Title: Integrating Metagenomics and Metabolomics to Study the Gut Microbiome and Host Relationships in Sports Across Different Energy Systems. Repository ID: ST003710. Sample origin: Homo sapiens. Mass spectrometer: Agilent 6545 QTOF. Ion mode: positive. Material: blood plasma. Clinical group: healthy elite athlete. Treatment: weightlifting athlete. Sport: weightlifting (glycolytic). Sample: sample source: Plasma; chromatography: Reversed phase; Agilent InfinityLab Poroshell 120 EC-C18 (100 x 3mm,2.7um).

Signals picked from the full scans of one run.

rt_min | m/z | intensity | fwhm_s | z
16.60 | 121.072 | 2.0e3 | 74 | -
16.60 | 868.631 | 1.7e3 | 11 | 3
16.62 | 876.664 | 7.5e3 | 5 | 1
16.62 | 223.064 | 7.2e3 | 5 | -
16.62 | 304.228 | 6.6e3 | 4 | -
16.62 | 372.102 | 5.4e3 | 3 | -
16.62 | 692.621 | 4.5e3 | 9 | 1
16.62 | 445.120 | 3.6e3 | 9 | -
16.62 | 758.222 | 2.3e3 | 38 | -
16.64 | 614.163 | 7.4e3 | 6 | 1
16.64 | 776.579 | 4.1e3 | 35 | -
16.64 | 355.107 | 1.8e3 | 6 | -
16.65 | 425.307 | 7.4e3 | 5 | -
16.65 | 826.626 | 3.5e3 | 29 | 1
16.65 | 743.609 | 2.6e3 | 20 | -
16.65 | 748.614 | 2.0e3 | 23 | -
16.65 | 576.500 | 2.0e3 | 10 | -
16.65 | 575.503 | 1.8e3 | 13 | -
16.65 | 769.673 | 1.6e3 | 13 | -
16.67 | 184.088 | 3.6e3 | 13 | -
16.67 | 835.659 | 3.3e3 | 9 | -
16.69 | 425.364 | 5.3e3 | 20 | 1
16.69 | 338.377 | 5.2e3 | 16 | -
16.69 | 155.071 | 4.2e3 | 18 | -
16.69 | 121.028 | 3.3e3 | 23 | -
16.69 | 636.594 | 2.7e3 | 9 | -
16.69 | 754.579 | 2.5e3 | 12 | -
16.69 | 434.327 | 2.4e3 | 6 | -
16.69 | 133.101 | 1.8e3 | 14 | -
16.70 | 773.652 | 3.2e3 | 11 | 1
16.70 | 437.361 | 3.1e3 | 6 | -
16.70 | 924.271 | 3.0e3 | 18 | 1
16.70 | 85.102 | 2.7e3 | 10 | -
16.70 | 753.569 | 2.6e3 | 25 | -
16.70 | 127.148 | 2.3e3 | 6 | -
16.70 | 830.615 | 2.1e3 | 21 | -
16.70 | 825.655 | 1.9e3 | 23 | -
16.70 | 778.690 | 1.7e3 | 4 | -
16.72 | 542.427 | 4.3e3 | 126 | -
16.72 | 150.027 | 3.1e3 | 25 | -
16.72 | 719.538 | 2.2e3 | 17 | -
16.72 | 862.784 | 1.9e3 | 6 | -
16.72 | 716.522 | 1.6e3 | 6 | -
16.72 | 230.248 | 1.4e3 | 9 | -
16.74 | 523.437 | 6.8e3 | 13 | 1
16.74 | 502.375 | 4.4e3 | 148 | -
16.74 | 733.609 | 3.4e3 | 49 | -
16.74 | 399.250 | 2.3e3 | 24 | -
16.74 | 564.433 | 2.0e3 | 8 | -
16.74 | 868.965 | 1.9e3 | 6 | -
16.74 | 740.558 | 1.8e3 | 10 | -
16.74 | 743.630 | 1.7e3 | 9 | -
16.74 | 139.112 | 1.6e3 | 6 | -
16.75 | 285.336 | 2.0e3 | 14 | -
16.75 | 549.410 | 1.9e3 | 9 | -
16.77 | 654.604 | 6.9e3 | 6 | 1
16.77 | 435.348 | 3.6e3 | 8 | -
16.77 | 749.534 | 1.9e3 | 28 | -
16.78 | 992.751 | 3.8e3 | 76 | -
16.78 | 119.086 | 2.6e3 | 9 | -
16.78 | 791.627 | 2.2e3 | 22 | -
16.78 | 865.528 | 2.0e3 | 20 | -
16.78 | 305.139 | 2.0e3 | 8 | -
16.78 | 129.018 | 1.9e3 | 8 | -
16.78 | 556.443 | 1.7e3 | 14 | -
16.80 | 858.497 | 8.4e3 | 75 | -
16.80 | 515.372 | 7.1e3 | 4 | -
16.80 | 496.421 | 6.8e3 | 11 | -
16.80 | 251.201 | 4.9e3 | 5 | -
16.80 | 798.597 | 4.4e3 | 9 | -
16.80 | 135.117 | 3.1e3 | 19 | -
16.80 | 501.378 | 2.7e3 | 5 | -
16.80 | 753.583 | 2.2e3 | 11 | -
16.80 | 801.682 | 2.1e3 | 30 | -
16.80 | 212.238 | 2.0e3 | 33 | -
16.82 | 497.423 | 4.9e3 | 5 | -
16.82 | 488.395 | 4.1e3 | 6 | -
16.82 | 764.592 | 3.9e3 | 22 | -
16.82 | 327.254 | 3.6e3 | 8 | -
16.82 | 855.168 | 2.4e3 | 27 | -
16.82 | 824.611 | 2.2e3 | 6 | -
16.82 | 680.615 | 2.1e3 | 4 | -
16.82 | 675.508 | 1.9e3 | 9 | -
16.82 | 905.482 | 1.8e3 | 25 | -
16.83 | 637.503 | 4.0e3 | 8 | 1
16.83 | 723.509 | 3.4e3 | 89 | -
16.83 | 776.610 | 3.0e3 | 7 | -
16.83 | 818.513 | 2.4e3 | 11 | -
16.83 | 687.443 | 2.2e3 | 17 | -
16.83 | 615.518 | 2.2e3 | 6 | -
16.83 | 851.499 | 2.1e3 | 28 | -
16.83 | 998.290 | 2.0e3 | 14 | -
16.83 | 775.547 | 1.7e3 | 6 | -
16.83 | 859.530 | 1.5e3 | 8 | -
16.85 | 543.403 | 4.0e3 | 7 | -
16.85 | 541.453 | 2.5e3 | 13 | -
16.85 | 593.428 | 2.0e3 | 5 | -
16.85 | 848.645 | 1.9e3 | 22 | -
16.85 | 900.803 | 1.8e3 | 13 | -
16.85 | 543.428 | 1.8e3 | 17 | -
16.85 | 850.668 | 1.6e3 | 21 | -
16.87 | 607.392 | 6.4e3 | 27 | -
16.87 | 850.252 | 6.2e3 | 9 | 1
16.87 | 233.154 | 3.0e3 | 9 | -
16.87 | 777.582 | 2.7e3 | 39 | -
16.87 | 102.091 | 2.6e3 | 24 | -
16.87 | 778.583 | 2.4e3 | 12 | -
16.87 | 999.290 | 2.2e3 | 18 | -
16.87 | 177.112 | 2.0e3 | 7 | -
16.88 | 671.468 | 3.9e3 | 11 | 1
16.88 | 620.495 | 3.5e3 | 9 | -
16.88 | 883.640 | 3.3e3 | 67 | -
16.88 | 902.464 | 2.8e3 | 42 | -
16.88 | 702.414 | 2.4e3 | 21 | -
16.88 | 587.449 | 2.3e3 | 19 | -
16.88 | 722.561 | 1.6e3 | 8 | -
16.90 | 465.392 | 8.8e3 | 4 | -
16.90 | 281.248 | 8.3e3 | 8 | -
16.90 | 333.335 | 4.6e3 | 136 | -
16.90 | 547.403 | 4.1e3 | 39 | -
16.90 | 674.505 | 3.6e3 | 96 | -
16.90 | 694.497 | 3.0e3 | 21 | -
16.90 | 265.253 | 2.4e3 | 6 | -
16.90 | 823.512 | 2.4e3 | 8 | -
16.90 | 263.237 | 2.2e3 | 18 | -
16.90 | 547.519 | 1.7e3 | 5 | -
16.90 | 736.543 | 1.6e3 | 13 | -
16.90 | 1073.311 | 1.5e3 | 8 | -
16.92 | 299.351 | 6.8e3 | 89 | -
16.92 | 540.448 | 6.0e3 | 10 | -
16.92 | 896.452 | 5.7e3 | 53 | -
16.92 | 767.541 | 4.4e3 | 11 | -
16.92 | 283.264 | 3.3e3 | 16 | -
16.92 | 868.966 | 3.2e3 | 51 | -
16.92 | 304.318 | 3.1e3 | 9 | -
16.92 | 710.520 | 3.1e3 | 24 | -
16.92 | 647.343 | 2.8e3 | 7 | -
16.92 | 533.456 | 2.2e3 | 13 | -
16.92 | 304.333 | 2.0e3 | 60 | -
16.92 | 716.521 | 1.8e3 | 8 | -
16.92 | 924.481 | 1.7e3 | 9 | -
16.93 | 701.411 | 4.2e3 | 28 | -
16.93 | 454.375 | 3.3e3 | 128 | -
16.93 | 434.362 | 2.9e3 | 5 | -
16.93 | 883.975 | 2.4e3 | 19 | -
16.93 | 862.270 | 2.4e3 | 18 | -
16.93 | 766.651 | 2.1e3 | 20 | -
16.93 | 431.087 | 1.8e3 | 23 | -
16.93 | 779.575 | 1.5e3 | 12 | -
16.95 | 773.625 | 5.7e3 | 46 | -
16.95 | 586.452 | 4.9e3 | 83 | -
16.95 | 776.581 | 4.9e3 | 32 | -
16.95 | 738.573 | 4.2e3 | 17 | 1
16.95 | 545.411 | 3.2e3 | 11 | -
16.95 | 824.611 | 2.3e3 | 11 | -
16.95 | 384.348 | 1.8e3 | 7 | -
16.97 | 726.572 | 8.8e3 | 6 | -
16.97 | 686.440 | 6.3e3 | 25 | -
16.97 | 630.480 | 4.8e3 | 120 | -
16.97 | 271.320 | 3.2e3 | 136 | -
16.97 | 507.428 | 3.1e3 | 5 | -
16.97 | 898.461 | 2.5e3 | 29 | -
16.97 | 1046.794 | 2.3e3 | 17 | -
16.97 | 585.479 | 2.2e3 | 5 | -
16.97 | 1000.288 | 2.2e3 | 19 | -
16.97 | 950.478 | 2.1e3 | 29 | -
16.97 | 135.044 | 2.0e3 | 12 | -
16.97 | 1072.308 | 1.7e3 | 14 | -
16.97 | 903.466 | 1.7e3 | 5 | -
16.98 | 569.420 | 7.9e3 | 5 | -
16.98 | 436.401 | 7.6e3 | 6 | -
16.98 | 98.984 | 6.4e3 | 12 | -
16.98 | 463.402 | 4.3e3 | 5 | -
16.98 | 529.423 | 3.8e3 | 6 | -
16.98 | 631.436 | 3.7e3 | 5 | -
16.98 | 521.486 | 2.7e3 | 16 | -
16.98 | 297.242 | 2.7e3 | 6 | -
16.98 | 577.522 | 2.5e3 | 11 | -
16.98 | 742.619 | 2.3e3 | 5 | -
16.98 | 721.507 | 1.9e3 | 15 | -
16.98 | 853.956 | 1.8e3 | 11 | -
16.98 | 851.787 | 1.7e3 | 7 | -
17.00 | 693.457 | 4.9e3 | 4 | -
17.00 | 403.358 | 3.9e3 | 8 | -
17.00 | 149.059 | 3.3e3 | 31 | -
17.00 | 728.582 | 3.1e3 | 27 | -
17.00 | 608.394 | 2.9e3 | 32 | -
17.00 | 805.611 | 2.4e3 | 17 | -
17.00 | 866.500 | 2.3e3 | 27 | -
17.00 | 177.112 | 1.7e3 | 6 | -
17.02 | 177.055 | 8.5e3 | 14 | -
17.02 | 584.475 | 6.5e3 | 7 | -
17.02 | 456.347 | 6.2e3 | 4 | -
17.02 | 688.501 | 5.0e3 | 6 | -
17.02 | 520.505 | 4.6e3 | 9 | -
17.02 | 548.468 | 2.8e3 | 8 | -
17.02 | 691.368 | 1.9e3 | 5 | -
17.03 | 884.610 | 4.8e3 | 7 | 1
17.03 | 107.049 | 4.7e3 | 14 | -
17.03 | 798.615 | 4.3e3 | 27 | -
